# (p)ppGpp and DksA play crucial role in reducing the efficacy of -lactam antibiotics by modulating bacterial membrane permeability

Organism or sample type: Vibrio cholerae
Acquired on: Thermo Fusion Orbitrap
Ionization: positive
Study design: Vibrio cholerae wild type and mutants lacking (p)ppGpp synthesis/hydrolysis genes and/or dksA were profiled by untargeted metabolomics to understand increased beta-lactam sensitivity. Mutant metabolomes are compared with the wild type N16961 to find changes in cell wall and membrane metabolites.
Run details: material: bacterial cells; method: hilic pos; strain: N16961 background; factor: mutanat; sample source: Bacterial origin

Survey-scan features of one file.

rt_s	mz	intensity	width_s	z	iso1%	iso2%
151	183.113	1.0e4	12	-	-	-
151	410.623	9.8e3	28	-	-	-
151	396.647	9.2e3	28	-	-	-
151	412.621	9.1e3	27	-	-	-
151	256.850	8.9e3	16	-	-	-
151	526.361	8.6e3	12	-	-	-
151	472.577	8.5e3	18	-	-	-
151	340.686	8.2e3	18	-	-	-
151	406.785	8.0e3	18	-	-	-
151	466.585	7.8e3	18	-	-	-
151	297.217	7.6e3	42	-	-	-
151	247.227	6.2e3	37	-	-	-
151	420.319	6.0e3	56	-	-	-
151	664.457	5.6e3	28	-	-	-
151	184.144	5.5e3	37	-	-	-
151	98.919	5.4e3	23	-	-	-
151	323.299	5.0e3	12	-	-	-
151	170.096	5.0e3	7	-	-	-
151	304.743	4.8e3	18	-	-	-
153	114.893	5.7e4	23	-	-	-
153	170.092	5.3e4	16	-	-	-
153	469.339	4.5e4	11	1	21	-
153	311.146	4.4e4	12	-	-	-
153	340.163	2.7e4	7	-	-	-
153	114.894	2.4e4	21	-	-	-
153	342.988	2.2e4	18	-	-	-
153	717.468	1.8e4	7	-	-	-
153	96.922	1.7e4	25	-	-	-
153	338.688	1.6e4	21	-	-	-
153	334.693	1.6e4	23	-	-	-
153	165.051	1.4e4	25	-	-	-
153	225.146	1.4e4	16	-	-	-
153	264.755	1.4e4	21	-	-	-
153	253.093	1.3e4	30	-	-	-
153	357.969	1.2e4	14	-	-	-
153	416.921	1.2e4	18	-	-	-
153	388.148	1.1e4	7	-	-	-
153	116.891	9.8e3	28	-	-	-
153	387.260	8.6e3	9	-	-	-
153	525.281	7.4e3	21	-	-	-
153	384.163	6.4e3	14	-	-	-
155	290.233	4.7e4	11	1	20	-
155	181.028	3.9e4	27	-	-	-
155	306.869	3.2e4	7	-	-	-
155	342.239	2.3e4	16	-	-	-
155	192.159	1.4e4	12	-	-	-
155	507.295	9.6e3	9	-	-	-
155	214.956	7.9e3	14	-	-	-
155	297.240	7.9e3	23	-	-	-
155	354.226	4.9e3	21	-	-	-
156	212.958	4.9e4	18	-	-	-
156	411.162	2.5e4	9	-	-	-
156	196.984	2.4e4	16	-	-	-
156	346.222	1.9e4	9	-	-	-
156	137.107	1.8e4	11	-	-	-
156	660.991	1.2e4	16	-	-	-
156	199.108	7.0e3	21	-	-	-
156	71.086	6.2e3	18	-	-	-
156	183.107	6.1e3	12	-	-	-
156	759.222	5.7e3	23	-	-	-
156	360.960	5.7e3	12	-	-	-
158	311.040	7.8e4	16	-	-	-
158	227.103	2.0e4	7	-	-	-
158	186.828	1.4e4	23	-	-	-
158	341.193	1.2e4	30	-	-	-
158	158.012	1.1e4	30	-	-	-
158	234.917	8.9e3	9	-	-	-
158	216.232	8.9e3	11	-	-	-
158	442.931	8.9e3	12	-	-	-
158	439.995	8.1e3	18	-	-	-
158	276.254	5.4e3	46	-	-	-
158	252.181	5.3e3	30	-	-	-
158	81.053	4.9e3	23	-	-	-
160	340.991	5.1e4	18	1	13	-
160	358.963	4.9e4	18	-	-	-
160	430.898	3.4e4	19	-	-	-
160	674.967	2.8e4	16	-	-	-
160	432.895	2.8e4	18	-	-	-
160	262.758	2.7e4	21	-	-	-
160	336.691	2.4e4	21	-	-	-
160	320.717	2.3e4	21	-	-	-
160	366.064	1.3e4	19	-	-	-
160	601.035	1.2e4	18	-	-	-
160	250.191	1.2e4	11	-	-	-
160	427.088	1.1e4	16	-	-	-
160	429.369	1.1e4	7	-	-	-
160	164.057	1.0e4	27	-	-	-
160	452.880	7.7e3	16	-	-	-
160	187.108	7.4e3	18	-	-	-
160	458.905	7.3e3	12	-	-	-
160	582.758	7.2e3	11	-	-	-
160	508.825	5.9e3	12	-	-	-
160	313.038	5.9e3	11	-	-	-
160	562.789	5.8e3	14	-	-	-
160	137.030	5.8e3	21	-	-	-
160	460.903	5.6e3	12	-	-	-
160	500.104	5.5e3	11	-	-	-
160	306.264	4.7e3	19	-	-	-
160	213.847	4.7e3	11	-	-	-
162	89.107	5.8e4	19	-	-	-
162	676.964	2.5e4	16	1	22	-
162	175.999	2.5e4	18	-	-	-
162	470.579	1.7e4	11	-	-	-
162	370.174	1.6e4	12	-	-	-
162	468.582	1.4e4	19	-	-	-
162	322.714	1.1e4	28	-	-	-
162	320.989	1.1e4	12	-	-	-
162	506.828	1.1e4	16	-	-	-
162	382.823	9.9e3	16	-	-	-
162	580.760	9.5e3	16	-	-	-
162	434.893	9.4e3	16	-	-	-
162	831.555	9.1e3	16	-	-	-
162	378.947	8.8e3	16	-	-	-
162	176.038	8.6e3	7	-	-	-
162	170.854	8.6e3	14	-	-	-
162	427.292	8.6e3	12	-	-	-
162	514.986	7.7e3	12	-	-	-
162	484.556	7.1e3	18	-	-	-
162	396.919	6.6e3	12	-	-	-
162	486.362	6.2e3	14	-	-	-
162	640.869	5.4e3	14	-	-	-
162	305.015	5.2e3	9	-	-	-
162	199.206	4.9e3	16	-	-	-
162	620.378	4.8e3	23	-	-	-
163	415.212	5.8e4	7	1	28	-
163	450.102	5.2e4	14	1	20	-
163	376.259	5.0e4	7	-	-	-
163	473.265	5.0e4	7	1	37	-
163	453.167	4.6e4	7	-	-	-
163	434.128	3.9e4	12	1	21	-
163	434.313	3.3e4	7	-	-	-
163	414.216	2.7e4	11	-	-	-
163	437.998	1.8e4	18	-	-	-
163	348.092	1.7e4	21	-	-	-
163	403.255	1.6e4	18	-	-	-
163	585.375	1.5e4	9	-	-	-
163	394.921	1.3e4	16	-	-	-
163	397.281	1.1e4	23	-	-	-
163	814.578	9.8e3	18	1	42	-
163	490.854	9.0e3	16	-	-	-
163	380.825	8.6e3	14	-	-	-
163	331.234	7.8e3	18	-	-	-
163	578.763	7.2e3	12	-	-	-
163	287.197	7.1e3	14	-	-	-
163	311.137	6.5e3	11	-	-	-
163	292.220	5.8e3	30	-	-	-
165	412.146	5.3e4	16	1	21	-
165	396.802	5.0e4	16	2	44	-
165	326.148	3.5e4	11	-	-	-
165	582.423	2.2e4	34	-	-	-
165	484.349	1.8e4	16	-	-	-
165	541.349	1.7e4	11	1	37	-
165	246.784	1.7e4	19	-	-	-
165	273.181	1.6e4	12	-	-	-
165	315.204	1.4e4	9	-	-	-
165	520.190	1.4e4	27	-	-	-
165	111.055	1.2e4	60	-	-	-
165	394.649	1.1e4	28	-	-	-
165	199.144	1.1e4	7	-	-	-
165	188.825	1.1e4	16	-	-	-
165	348.195	1.1e4	9	-	-	-
165	364.104	6.3e3	12	-	-	-
165	364.982	6.2e3	16	-	-	-
165	601.248	5.6e3	7	-	-	-
165	175.163	5.3e3	21	-	-	-
165	522.305	5.1e3	12	-	-	-
167	364.208	4.8e4	16	-	-	-
167	830.552	1.8e4	19	-	-	-
167	596.089	1.2e4	12	-	-	-
167	809.622	1.1e4	19	-	-	-
167	580.115	9.3e3	11	-	-	-
167	323.299	4.7e3	14	-	-	-
169	318.202	4.9e4	12	1	15	-
169	575.814	1.7e4	11	-	-	-
169	577.812	1.1e4	12	-	-	-
169	561.838	8.0e3	9	-	-	-
169	244.264	7.2e3	7	-	-	-
169	445.120	4.7e3	21	-	-	-
170	665.076	7.2e4	7	-	-	-
170	425.952	7.0e4	9	1	12	57
170	611.146	6.3e4	7	-	-	-
170	649.102	5.5e4	7	-	-	-
170	568.235	5.0e4	7	-	-	-
170	409.978	4.9e4	11	-	-	-
170	168.066	3.8e4	7	-	-	-
170	499.885	3.4e4	11	-	-	-
170	144.066	3.3e4	7	-	-	-
170	501.882	3.1e4	12	-	-	-
170	483.911	3.0e4	9	-	-	-
170	723.034	2.8e4	7	-	-	-
170	418.218	2.6e4	9	-	-	-
170	485.908	2.5e4	9	-	-	-
170	411.975	2.0e4	9	-	-	-
170	559.840	1.8e4	9	-	-	-
170	566.149	1.6e4	7	-	-	-
170	246.097	1.5e4	9	-	-	-
170	573.817	1.4e4	9	-	-	-
170	452.971	1.4e4	7	-	-	-
170	467.937	1.3e4	9	-	-	-
170	394.004	1.3e4	7	-	-	-
